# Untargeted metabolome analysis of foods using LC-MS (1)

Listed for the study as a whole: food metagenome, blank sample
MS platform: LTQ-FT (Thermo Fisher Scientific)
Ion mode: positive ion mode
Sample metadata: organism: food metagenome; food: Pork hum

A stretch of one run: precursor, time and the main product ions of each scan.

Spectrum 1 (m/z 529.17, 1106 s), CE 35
204.96   4
347.21   37
367.21   100
368.23   7

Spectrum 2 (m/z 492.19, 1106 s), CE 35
133.53   6
147.97   100
183.04   13
310.18   11
330.20   19
374.05   4
428.43   26
483.38   8

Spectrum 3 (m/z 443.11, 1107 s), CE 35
165.16   15
182.95   100
242.94   11
245.21   7
261.15   16
273.18   11
281.15   42
334.99   15
336.53   9
344.32   21
345.05   57
349.26   16
367.26   18
369.28   58
383.10   20
396.98   93
422.96   24
425.19   19
431.15   9
437.13   22

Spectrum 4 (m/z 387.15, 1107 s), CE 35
205.03   100
275.14   9
289.35   11
327.14   12
351.02   4
369.02   38

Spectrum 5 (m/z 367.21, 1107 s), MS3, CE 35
205.11   100

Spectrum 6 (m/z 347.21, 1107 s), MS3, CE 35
164.78   100
184.88   29

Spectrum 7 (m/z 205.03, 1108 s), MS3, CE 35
129.22   100

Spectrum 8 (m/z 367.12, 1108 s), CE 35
205.01   100

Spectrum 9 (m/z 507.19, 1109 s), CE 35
146.98   4
151.87   10
182.89   89
325.20   19
330.37   11
345.03   100
367.34   69
389.06   12
409.32   11
471.54   6

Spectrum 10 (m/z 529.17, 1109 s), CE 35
205.13   6
347.22   22
367.25   100
368.19   11

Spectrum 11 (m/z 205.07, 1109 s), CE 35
86.80   8
100.08   11
136.81   18
159.10   33
161.05   9
176.89   69
184.12   35
187.06   100
188.08   12
189.90   12

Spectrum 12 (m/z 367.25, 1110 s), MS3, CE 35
205.12   100
